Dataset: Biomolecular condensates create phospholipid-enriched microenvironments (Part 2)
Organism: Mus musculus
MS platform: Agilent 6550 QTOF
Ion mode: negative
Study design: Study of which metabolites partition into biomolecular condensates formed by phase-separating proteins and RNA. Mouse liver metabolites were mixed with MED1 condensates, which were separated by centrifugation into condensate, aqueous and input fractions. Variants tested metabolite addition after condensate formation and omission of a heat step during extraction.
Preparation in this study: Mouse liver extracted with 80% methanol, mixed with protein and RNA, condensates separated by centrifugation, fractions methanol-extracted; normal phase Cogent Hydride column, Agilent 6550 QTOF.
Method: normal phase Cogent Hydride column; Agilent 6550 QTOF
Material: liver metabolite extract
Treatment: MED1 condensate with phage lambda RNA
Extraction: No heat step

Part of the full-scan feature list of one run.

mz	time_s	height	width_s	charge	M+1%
1088.920	13	2.7e3	11	-	-
938.932	14	2.8e3	9	-	-
988.928	22	2.2e3	10	-	-
1044.934	25	2.2e3	11	-	-
1038.925	26	2.2e3	13	-	-
788.941	28	2.1e3	17	-	-
938.932	28	2.0e3	12	-	-
888.936	30	2.1e3	18	-	-
1021.958	31	2.7e3	18	-	-
288.006	36	3.9e4	14	-	-
139.003	36	3.3e4	14	-	-
324.032	37	4.5e4	14	-	-
347.067	37	4.2e4	10	-	-
356.009	37	4.2e4	14	-	-
389.077	37	4.2e4	14	-	-
271.052	37	4.1e4	5	-	-
266.030	37	4.1e4	10	-	-
102.020	37	4.0e4	13	-	-
190.015	37	4.0e4	11	-	-
160.026	37	4.0e4	9	-	-
121.030	37	3.9e4	15	-	-
295.031	37	3.3e4	14	-	-
174.041	38	3.8e4	14	-	-
218.490	38	3.6e4	10	-	-
132.031	38	3.2e4	14	-	-
353.001	38	3.1e4	15	-	-
286.999	38	3.0e4	14	-	-
374.010	38	2.4e4	14	-	-
698.010	38	2.3e4	13	-	-
331.037	39	3.4e4	9	-	-
539.942	39	3.4e4	12	-	-
537.636	39	3.2e4	11	-	-
127.002	39	2.7e4	14	-	-
454.005	39	2.6e4	11	-	-
242.988	40	3.9e4	16	-	-
259.001	40	3.6e4	15	-	-
131.035	40	2.4e4	10	-	-
188.000	41	2.4e4	10	-	-
549.560	41	2.4e4	9	-	-
259.921	41	2.3e4	9	-	-
433.011	42	2.7e4	11	-	-
473.013	42	2.5e4	10	-	-
36.965	42	2.5e4	10	-	-
254.998	42	2.4e4	12	-	-
205.011	42	2.2e4	11	-	-
289.002	42	2.1e4	10	-	-
208.986	42	2.0e4	5	-	-
270.004	42	1.8e4	8	-	-
129.056	43	2.9e4	12	-	-
146.988	43	2.8e4	14	-	-
423.008	43	2.5e4	10	-	-
459.001	43	2.3e4	10	-	-
135.971	43	2.0e4	9	-	-
72.993	43	1.7e4	7	-	-
343.052	43	1.5e4	7	-	-
199.171	44	4.3e4	13	-	-
297.280	44	4.2e4	12	-	-
379.252	44	3.9e4	13	-	-
129.092	44	3.8e4	13	-	-
187.073	44	3.6e4	12	-	-
89.025	44	3.4e4	13	-	-
302.996	44	3.3e4	12	-	-
176.999	44	3.3e4	17	-	-
353.342	44	3.2e4	11	-	-
234.996	44	3.1e4	11	-	-
313.900	44	3.1e4	10	-	-
142.995	44	2.9e4	14	-	-
285.002	44	2.8e4	14	-	-
493.499	44	2.7e4	10	-	-
521.529	44	2.6e4	10	-	-
204.991	44	2.5e4	10	-	-
257.036	44	2.4e4	14	-	-
185.118	44	2.3e4	9	-	-
301.005	44	2.2e4	8	-	-
337.002	44	2.1e4	7	-	-
357.005	44	2.1e4	9	-	-
537.015	44	2.0e4	7	-	-
159.940	44	1.9e4	7	-	-
182.991	44	1.9e4	8	-	-
587.017	44	1.9e4	6	-	-
247.940	44	1.8e4	7	-	-
101.002	44	1.8e4	8	-	-
299.003	44	1.8e4	4	-	-
281.249	44	1.8e4	8	-	-
415.007	44	1.7e4	7	-	-
139.999	44	1.7e4	6	-	-
115.040	44	1.7e4	8	-	-
405.268	44	1.7e4	8	-	-
445.010	44	1.6e4	6	-	-
559.014	44	1.6e4	6	-	-
579.018	44	1.5e4	6	-	-
326.991	45	4.3e4	20	-	-
273.073	45	4.2e4	12	-	-
218.079	45	4.2e4	12	-	-
309.000	45	4.0e4	16	-	-
170.991	45	3.8e4	20	-	-
208.935	45	3.5e4	10	-	-
369.005	45	3.1e4	14	-	-
508.048	45	3.0e4	9	-	-
381.374	45	2.9e4	10	-	-
490.802	45	2.9e4	8	-	-
339.327	45	2.9e4	10	-	-
367.004	45	2.9e4	15	-	-
441.004	45	2.8e4	12	-	-
115.076	45	2.8e4	11	-	-
325.045	45	2.8e4	8	-	-
389.011	45	2.8e4	11	-	-
171.103	45	2.7e4	10	-	-
280.989	45	2.7e4	8	-	-
367.358	45	2.6e4	10	-	-
236.921	45	2.6e4	9	-	-
238.980	45	2.6e4	14	-	-
395.389	45	2.6e4	9	-	-
423.420	45	2.5e4	9	-	-
369.060	45	2.4e4	9	-	-
451.451	45	2.3e4	9	-	-
330.002	45	2.3e4	14	-	-
302.008	45	2.3e4	9	-	-
435.007	45	2.2e4	9	-	-
320.998	45	2.2e4	6	-	-
126.905	45	2.1e4	9	-	-
297.244	45	2.1e4	8	-	-
275.000	45	2.1e4	9	-	-
146.042	45	2.1e4	9	-	-
439.008	45	2.0e4	9	-	-
199.134	45	2.0e4	8	-	-
563.576	45	2.0e4	9	-	-
555.014	45	1.9e4	8	-	-
605.623	45	1.9e4	8	-	-
192.912	45	1.9e4	9	-	-
419.010	45	1.9e4	9	-	-
549.016	45	1.9e4	8	-	-
565.017	45	1.8e4	7	-	-
451.009	45	1.8e4	8	-	-
591.607	45	1.7e4	7	-	-
563.018	45	1.7e4	7	-	-
545.018	45	1.6e4	5	-	-
556.918	45	1.6e4	7	-	-
571.019	45	1.5e4	5	-	-
186.980	45	1.5e4	5	-	-
623.017	45	1.5e4	5	-	-
294.983	46	4.4e4	16	-	-
396.865	46	3.7e4	10	-	-
270.989	46	3.4e4	20	-	-
257.925	46	3.4e4	10	-	-
118.928	46	3.3e4	15	-	-
92.996	46	3.3e4	15	-	-
474.842	46	2.9e4	7	-	-
409.405	46	2.8e4	10	-	-
363.004	46	2.4e4	8	-	-
479.484	46	2.4e4	9	-	-
455.009	46	2.3e4	10	-	-
132.954	46	2.1e4	9	-	-
355.004	46	2.1e4	10	-	-
62.988	46	2.1e4	9	-	-
577.592	46	2.0e4	8	-	-
213.150	46	2.0e4	7	-	-
531.016	46	1.9e4	9	-	-
262.998	46	1.8e4	7	-	-
384.014	46	1.8e4	7	-	-
547.015	46	1.8e4	8	-	-
227.165	46	1.8e4	6	-	-
187.097	46	1.8e4	8	-	-
509.010	46	1.8e4	7	-	-
416.017	46	1.7e4	7	-	-
519.015	46	1.7e4	8	-	-
561.019	46	1.7e4	5	-	-
447.014	46	1.7e4	6	-	-
143.081	46	1.7e4	7	-	-
489.014	46	1.7e4	6	-	-
543.016	46	1.7e4	5	-	-
471.010	46	1.6e4	8	-	-
201.113	46	1.6e4	6	-	-
241.181	46	1.6e4	7	-	-
573.015	46	1.6e4	7	-	-
443.013	46	1.6e4	5	-	-
577.020	46	1.6e4	6	-	-
521.016	46	1.5e4	4	-	-
527.009	46	1.5e4	5	-	-
539.017	46	1.5e4	5	-	-
601.022	46	1.5e4	5	-	-
414.876	46	1.5e4	5	-	-
213.186	47	4.4e4	13	-	-
34.968	47	4.1e4	15	-	-
325.311	47	4.0e4	11	-	-
359.000	47	3.9e4	20	-	-
351.048	47	3.8e4	12	-	-
311.295	47	3.4e4	10	-	-
408.998	47	3.4e4	15	-	-
373.009	47	3.3e4	13	-	-
376.992	47	3.2e4	15	-	-
463.187	47	2.9e4	11	-	-
503.008	47	2.7e4	11	-	-
215.068	47	2.7e4	11	-	-
437.436	47	2.6e4	9	-	-
247.094	47	2.6e4	10	-	-
465.467	47	2.5e4	9	-	-
417.010	47	2.5e4	10	-	-
196.905	47	2.5e4	11	-	-
491.007	47	2.3e4	9	-	-
